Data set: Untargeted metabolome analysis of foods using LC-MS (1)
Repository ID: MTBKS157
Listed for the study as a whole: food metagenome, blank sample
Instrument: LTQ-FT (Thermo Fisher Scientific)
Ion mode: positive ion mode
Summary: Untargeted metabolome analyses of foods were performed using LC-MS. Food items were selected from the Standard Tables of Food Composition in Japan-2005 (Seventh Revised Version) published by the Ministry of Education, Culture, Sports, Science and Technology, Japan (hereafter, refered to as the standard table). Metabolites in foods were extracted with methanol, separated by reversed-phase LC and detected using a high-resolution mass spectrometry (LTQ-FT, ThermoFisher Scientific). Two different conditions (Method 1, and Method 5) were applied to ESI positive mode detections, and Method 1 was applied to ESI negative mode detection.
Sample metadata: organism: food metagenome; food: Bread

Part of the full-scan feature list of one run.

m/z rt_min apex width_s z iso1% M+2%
964.821 5.06 8.8e4 6 - - -
843.093 5.06 8.5e4 6 - - -
690.596 5.06 7.7e4 6 - - -
562.070 5.06 7.3e4 6 - - -
562.949 5.06 7.0e4 6 - - -
517.716 5.06 6.8e4 6 - - -
962.241 5.06 6.7e4 6 - - -
519.210 5.06 6.7e4 6 1 26 -
614.737 5.06 6.5e4 6 - - -
612.644 5.06 6.0e4 6 - - -
747.086 5.06 5.9e4 6 - - -
677.018 5.06 5.8e4 6 - - -
516.972 5.06 5.7e4 6 - - -
675.747 5.06 5.5e4 6 - - -
750.201 5.06 5.5e4 6 - - -
1120.606 5.06 5.4e4 6 - - -
959.674 5.06 5.4e4 6 - - -
561.194 5.06 5.3e4 6 - - -
967.415 5.06 5.1e4 6 - - -
563.832 5.06 4.7e4 6 - - -
1124.107 5.06 4.7e4 6 - - -
673.219 5.06 4.5e4 6 - - -
1127.630 5.06 4.4e4 6 - - -
610.565 5.06 4.4e4 6 - - -
560.320 5.06 4.1e4 6 - - -
481.132 5.06 3.8e4 6 - - -
748.640 5.06 3.7e4 6 - - -
1122.356 5.06 3.5e4 6 - - -
671.961 5.06 3.3e4 6 - - -
846.066 5.06 3.3e4 6 - - -
613.689 5.06 3.3e4 6 - - -
847.062 5.06 3.2e4 6 - - -
518.835 5.06 3.1e4 6 - - -
615.789 5.06 3.1e4 6 - - -
518.462 5.06 3.0e4 6 - - -
613.876 5.06 3.0e4 16 - - -
483.719 5.06 3.0e4 6 - - -
839.161 5.06 2.9e4 6 - - -
674.480 5.06 2.9e4 6 - - -
480.490 5.06 2.8e4 6 - - -
482.099 5.06 2.7e4 6 - - -
1125.867 5.06 2.7e4 6 - - -
966.116 5.06 2.7e4 6 - - -
1343.874 5.06 2.6e4 10 - - -
483.070 5.06 2.5e4 6 - - -
502.256 5.06 2.4e4 8 - - -
518.088 5.06 2.4e4 6 - - -
562.509 5.06 2.4e4 6 - - -
480.169 5.06 2.4e4 6 - - -
559.449 5.06 2.4e4 6 - - -
560.757 5.06 2.3e4 6 - - -
561.632 5.06 2.2e4 6 - - -
479.849 5.06 2.2e4 6 - - -
267.013 9.40 9.9e4 12 1 13 8
192.061 9.40 3.9e4 11 - - -
192.061 9.43 5.8e4 49 - - -
197.040 9.49 4.1e4 43 - - -
266.015 9.49 3.1e4 29 - - -
378.995 9.49 2.8e4 15 - - -
613.844 9.52 4.0e4 9 - - -
394.617 9.52 3.1e4 6 - - -
241.998 9.52 2.5e4 18 - - -
241.999 9.56 7.4e4 21 - - -
424.954 9.56 6.2e4 27 - - -
280.993 9.56 5.0e4 10 - - -
502.231 9.56 2.7e4 22 - - -
552.449 9.58 5.5e4 22 - - -
424.966 9.58 4.8e4 20 - - -
460.379 9.58 3.3e4 21 - - -
584.891 9.58 2.7e4 31 - - -
674.480 9.61 2.8e4 29 - - -
426.952 9.61 2.5e4 22 - - -
613.827 9.63 8.1e4 17 - - -
192.062 9.63 7.9e4 19 1 13 -
538.935 9.63 5.9e4 26 - - -
1381.061 9.63 4.5e4 11 - - -
378.996 9.63 3.6e4 15 - - -
710.905 9.63 3.6e4 26 - - -
920.725 9.63 3.1e4 15 - - -
509.940 9.63 2.6e4 20 1 40 61
631.435 9.63 2.5e4 29 - - -
537.935 9.66 1.0e5 32 - - -
789.197 9.66 6.7e4 10 - - -
394.605 9.66 4.2e4 22 - - -
712.904 9.66 3.8e4 11 1 57 42
1104.837 9.66 3.4e4 25 - - -
151.035 9.66 3.3e4 31 - - -
553.912 9.66 2.4e4 17 1 47 -
690.551 9.68 8.2e4 15 - - -
560.320 9.68 5.3e4 36 - - -
518.461 9.68 4.3e4 31 2 34 -
197.041 9.68 4.2e4 28 - - -
846.067 9.68 4.2e4 41 - - -
483.720 9.68 4.0e4 36 - - -
582.894 9.68 3.8e4 31 - - -
460.373 9.68 3.5e4 25 - - -
1348.911 9.68 3.1e4 27 - - -
413.213 9.68 3.0e4 36 - - -
560.756 9.68 3.0e4 37 - - -
840.140 9.68 2.9e4 32 - - -
